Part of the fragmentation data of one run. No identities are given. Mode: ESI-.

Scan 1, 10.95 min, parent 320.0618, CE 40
# peak_mz | Rel. Int.
59.2905 | 100
54.9511 | 94
135.5129 | 90
63.1324 | 89
73.1906 | 89
61.3420 | 85

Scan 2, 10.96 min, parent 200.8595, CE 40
# peak_mz | Rel. Int.
99.9261 | 100
200.8597 | 68
59.0140 | 7
100.9262 | 3

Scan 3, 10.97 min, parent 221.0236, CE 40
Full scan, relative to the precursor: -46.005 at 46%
# peak_mz | Rel. Int.
221.0237 | 100
89.0024 | 11
59.0138 | 5
87.0067 | 5
203.0132 | 4

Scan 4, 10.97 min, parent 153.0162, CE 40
# peak_mz | Rel. Int.
133.0096 | 100
153.0161 | 19
97.8831 | 5
81.2158 | 5
70.1187 | 5
107.8175 | 4
51.4729 | 4
54.4216 | 4

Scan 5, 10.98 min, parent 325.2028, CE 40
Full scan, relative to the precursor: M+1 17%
# peak_mz | Rel. Int.
325.2051 | 100
302.2901 | 26
92.9569 | 22
279.1989 | 22
61.9034 | 20
152.1058 | 19

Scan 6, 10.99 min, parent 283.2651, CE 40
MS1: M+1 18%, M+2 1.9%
# peak_mz | Rel. Int.
283.2649 | 100
283.3539 | 1
283.3429 | 1
283.3032 | 1
283.1917 | 1

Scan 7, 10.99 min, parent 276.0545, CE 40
# peak_mz | Rel. Int.
131.0143 | 100
130.0179 | 85
276.0546 | 55
232.0464 | 38
145.0300 | 36
144.0329 | 34
172.9506 | 16
207.8509 | 15
54.8947 | 14
134.9851 | 14

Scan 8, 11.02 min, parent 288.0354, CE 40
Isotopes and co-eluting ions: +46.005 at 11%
# peak_mz | Rel. Int.
288.0357 | 100
142.9253 | 55
168.2003 | 23
69.0923 | 20

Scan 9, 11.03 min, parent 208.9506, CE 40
# peak_mz | Rel. Int.
178.9113 | 100
59.0138 | 15

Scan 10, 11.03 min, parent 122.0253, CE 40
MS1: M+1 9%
# peak_mz | Rel. Int.
94.0301 | 100
122.0253 | 78
66.0351 | 32

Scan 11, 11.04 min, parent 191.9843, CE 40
# peak_mz | Rel. Int.
59.0140 | 100
107.9271 | 6
68.1011 | 3
50.0379 | 3
156.9137 | 3

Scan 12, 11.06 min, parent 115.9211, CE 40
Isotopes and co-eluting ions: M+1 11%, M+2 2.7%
# peak_mz | Rel. Int.
115.9210 | 100
99.9261 | 40
100.9263 | 1

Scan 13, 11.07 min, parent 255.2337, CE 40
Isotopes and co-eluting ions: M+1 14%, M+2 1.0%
# peak_mz | Rel. Int.
255.2338 | 100
80.9706 | 1

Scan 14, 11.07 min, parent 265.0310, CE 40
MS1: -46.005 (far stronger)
# peak_mz | Rel. Int.
133.0096 | 100
265.0323 | 27
131.0147 | 26
221.0250 | 24
142.9256 | 21
141.9453 | 10
234.9393 | 10
112.1098 | 9
131.1757 | 8

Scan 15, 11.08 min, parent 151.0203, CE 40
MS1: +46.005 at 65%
# peak_mz | Rel. Int.
131.0142 | 100
132.0135 | 35
136.0171 | 29
118.9000 | 7
61.9696 | 7
151.0231 | 6
123.9865 | 6

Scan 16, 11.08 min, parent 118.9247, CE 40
# peak_mz | Rel. Int.
118.9247 | 100
101.9243 | 4
99.9262 | 2
102.9298 | 1

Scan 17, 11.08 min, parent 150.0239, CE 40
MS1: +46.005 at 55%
# peak_mz | Rel. Int.
130.0178 | 100
131.0146 | 33
148.0844 | 10
54.9762 | 9

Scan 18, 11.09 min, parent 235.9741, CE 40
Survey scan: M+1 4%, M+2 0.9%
# peak_mz | Rel. Int.
59.0140 | 100
191.9845 | 8
235.9741 | 5

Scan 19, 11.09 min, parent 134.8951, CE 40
# peak_mz | Rel. Int.
134.8951 | 100
99.9263 | 6
117.9192 | 1

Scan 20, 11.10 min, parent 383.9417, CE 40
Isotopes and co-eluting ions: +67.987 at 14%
# peak_mz | Rel. Int.
59.0140 | 100
235.9749 | 83
300.8458 | 37
210.2663 | 36
221.0152 | 35
207.0042 | 34

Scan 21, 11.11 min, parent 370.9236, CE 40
# peak_mz | Rel. Int.
59.0140 | 100
235.9741 | 35
101.1341 | 32
278.1964 | 29

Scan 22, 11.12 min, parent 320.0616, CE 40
# peak_mz | Rel. Int.
302.3026 | 100
81.4912 | 70
216.1580 | 62
209.8450 | 62
285.4413 | 61
55.2485 | 54

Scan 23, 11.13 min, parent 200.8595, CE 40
# peak_mz | Rel. Int.
99.9261 | 100
200.8597 | 70
59.0141 | 6
100.9262 | 4

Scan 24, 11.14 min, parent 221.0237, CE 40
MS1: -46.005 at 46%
# peak_mz | Rel. Int.
221.0236 | 100
89.0025 | 8
87.0068 | 4
77.9514 | 2

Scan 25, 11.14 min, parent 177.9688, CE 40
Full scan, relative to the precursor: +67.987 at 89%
# peak_mz | Rel. Int.
59.0140 | 100
172.9705 | 7
71.5864 | 6
112.3171 | 6
137.2382 | 6
162.2502 | 6
62.9502 | 6
112.5210 | 6
82.2689 | 6
74.6301 | 6

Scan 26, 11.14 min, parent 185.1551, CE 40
# peak_mz | Rel. Int.
185.1549 | 100
185.1185 | 81

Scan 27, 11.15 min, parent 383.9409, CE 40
# peak_mz | Rel. Int.
59.0141 | 100
235.9749 | 45
182.1203 | 31
71.3608 | 29
100.4978 | 28
78.7121 | 25
73.5110 | 25

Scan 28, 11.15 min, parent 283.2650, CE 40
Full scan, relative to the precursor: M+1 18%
# peak_mz | Rel. Int.
283.2650 | 100
283.3403 | 1
283.1929 | 1
283.2059 | 1

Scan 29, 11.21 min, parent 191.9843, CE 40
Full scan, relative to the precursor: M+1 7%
# peak_mz | Rel. Int.
59.0141 | 100
79.0431 | 4
124.0812 | 4
77.5474 | 3
60.7378 | 3

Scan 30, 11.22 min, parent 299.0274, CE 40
# peak_mz | Rel. Int.
299.0278 | 100
199.8514 | 41
282.9966 | 33
150.9900 | 20
105.1094 | 17

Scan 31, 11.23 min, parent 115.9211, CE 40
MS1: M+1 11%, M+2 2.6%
# peak_mz | Rel. Int.
115.9210 | 100
99.9261 | 39
100.9264 | 1

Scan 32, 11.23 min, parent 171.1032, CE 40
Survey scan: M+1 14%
# peak_mz | Rel. Int.
171.1034 | 100
127.1132 | 10

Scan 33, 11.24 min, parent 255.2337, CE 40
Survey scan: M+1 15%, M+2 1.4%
# peak_mz | Rel. Int.
255.2338 | 100
255.1703 | 1
255.3126 | 1

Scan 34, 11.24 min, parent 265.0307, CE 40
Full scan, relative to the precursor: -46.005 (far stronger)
# peak_mz | Rel. Int.
133.0095 | 100
131.0145 | 24
221.0235 | 24
265.0319 | 23
142.9249 | 21
82.0196 | 7

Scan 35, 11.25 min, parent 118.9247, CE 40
# peak_mz | Rel. Int.
118.9247 | 100
101.9244 | 5
99.9260 | 2
50.0740 | 1

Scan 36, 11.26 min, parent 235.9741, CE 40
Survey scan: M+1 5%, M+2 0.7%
# peak_mz | Rel. Int.
59.0140 | 100
191.9846 | 8
235.9742 | 5
208.9512 | 3

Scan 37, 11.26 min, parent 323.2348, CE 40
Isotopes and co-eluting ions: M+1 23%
# peak_mz | Rel. Int.
323.2326 | 100
142.9250 | 55
305.2235 | 40
170.1182 | 24
308.1013 | 17
175.1358 | 16

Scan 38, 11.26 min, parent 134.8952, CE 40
# peak_mz | Rel. Int.
134.8951 | 100
99.9261 | 6

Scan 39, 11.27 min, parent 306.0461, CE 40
# peak_mz | Rel. Int.
288.0358 | 100
174.0246 | 88
175.0212 | 73
306.0459 | 25
131.0139 | 24
130.0186 | 16
130.9359 | 12

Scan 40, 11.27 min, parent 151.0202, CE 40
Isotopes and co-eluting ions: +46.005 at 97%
# peak_mz | Rel. Int.
131.0144 | 100
132.0131 | 28
136.0167 | 17
53.0315 | 6

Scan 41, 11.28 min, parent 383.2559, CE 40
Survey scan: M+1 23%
# peak_mz | Rel. Int.
59.0141 | 100
302.2792 | 17
176.9559 | 16
91.8364 | 16
181.5703 | 15
62.5378 | 14
81.6000 | 13
83.4069 | 13
50.7468 | 13

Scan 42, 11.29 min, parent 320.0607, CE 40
# peak_mz | Rel. Int.
143.1077 | 100
141.9289 | 81
71.0200 | 77
101.1348 | 76
184.0575 | 70
69.9857 | 64

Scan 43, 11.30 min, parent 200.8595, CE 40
# peak_mz | Rel. Int.
99.9261 | 100
200.8597 | 69
59.0141 | 6
100.9262 | 3

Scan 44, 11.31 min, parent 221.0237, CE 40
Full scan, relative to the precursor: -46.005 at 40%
# peak_mz | Rel. Int.
221.0237 | 100
89.0025 | 11
87.0064 | 4
59.0139 | 4
177.0168 | 3
174.9222 | 3
75.0574 | 3
153.8551 | 2
176.9713 | 2
62.0826 | 2

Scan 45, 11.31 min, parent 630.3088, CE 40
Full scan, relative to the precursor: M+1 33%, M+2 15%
# peak_mz | Rel. Int.
306.0758 | 100
128.0358 | 65
419.5348 | 62
610.6949 | 60
62.4761 | 58
72.7269 | 52
110.3999 | 50

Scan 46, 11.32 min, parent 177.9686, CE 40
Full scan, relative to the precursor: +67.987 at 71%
# peak_mz | Rel. Int.
59.0140 | 100
58.5245 | 6
50.8599 | 5
70.7729 | 5

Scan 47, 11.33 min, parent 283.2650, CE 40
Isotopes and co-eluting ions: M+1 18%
# peak_mz | Rel. Int.
283.2651 | 100
265.1820 | 1

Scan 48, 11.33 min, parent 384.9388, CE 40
# peak_mz | Rel. Int.
59.0138 | 100
54.9691 | 26
102.0218 | 24
70.9344 | 22

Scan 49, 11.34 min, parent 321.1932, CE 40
# peak_mz | Rel. Int.
321.1939 | 100
76.9702 | 64
303.1833 | 57
142.9256 | 34
175.0209 | 24
156.9401 | 20
253.8572 | 18
73.0752 | 18
72.9079 | 17

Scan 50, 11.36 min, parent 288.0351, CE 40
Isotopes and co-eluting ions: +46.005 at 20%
# peak_mz | Rel. Int.
288.0369 | 100
142.9253 | 30
218.8576 | 22
98.1216 | 21
85.9293 | 20
108.9757 | 20
179.1654 | 19
71.1055 | 18

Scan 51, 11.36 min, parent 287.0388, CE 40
# peak_mz | Rel. Int.
287.0390 | 100
142.9248 | 51
89.7777 | 29
144.7235 | 29
154.9196 | 27
89.7319 | 27
50.6209 | 25

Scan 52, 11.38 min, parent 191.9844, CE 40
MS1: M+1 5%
# peak_mz | Rel. Int.
59.0140 | 100
107.9264 | 10
88.5228 | 5
54.2993 | 4
65.6692 | 4
86.8373 | 4

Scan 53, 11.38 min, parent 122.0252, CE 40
# peak_mz | Rel. Int.
122.0252 | 100
94.0301 | 97
66.0350 | 37

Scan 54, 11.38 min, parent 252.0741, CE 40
# peak_mz | Rel. Int.
79.9576 | 100
116.9292 | 49
252.0741 | 48
178.9129 | 18
194.2074 | 16
208.1259 | 14
69.0776 | 14
67.9049 | 13

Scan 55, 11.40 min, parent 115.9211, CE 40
# peak_mz | Rel. Int.
115.9210 | 100
99.9261 | 40
100.9263 | 1

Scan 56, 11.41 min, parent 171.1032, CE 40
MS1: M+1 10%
# peak_mz | Rel. Int.
171.1031 | 100
127.1135 | 11

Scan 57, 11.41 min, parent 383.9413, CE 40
# peak_mz | Rel. Int.
59.0141 | 100
235.9747 | 35
361.7832 | 33
373.0211 | 32
76.9116 | 32
202.9689 | 32
165.0183 | 30

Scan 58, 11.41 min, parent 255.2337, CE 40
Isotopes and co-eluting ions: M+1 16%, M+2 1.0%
# peak_mz | Rel. Int.
255.2337 | 100
63.8078 | 1

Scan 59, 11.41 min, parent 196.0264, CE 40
# peak_mz | Rel. Int.
132.0134 | 100
176.0201 | 65
133.0096 | 40
102.8497 | 29
100.9854 | 27

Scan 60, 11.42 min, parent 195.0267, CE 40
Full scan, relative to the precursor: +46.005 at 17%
# peak_mz | Rel. Int.
176.8951 | 100
131.0144 | 86
175.0221 | 49
59.0138 | 41
132.0135 | 38
177.0200 | 38
151.9972 | 35
85.9208 | 29

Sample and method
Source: Mus musculus
Acquired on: Thermo Q Exactive HF hybrid Orbitrap
Strain: C57 (wild-type control for Shank3b)
Material: anterior cingulate cortex
Genotype: wild type
Sample: sample source: Anterior Cingulate Cortex
Study: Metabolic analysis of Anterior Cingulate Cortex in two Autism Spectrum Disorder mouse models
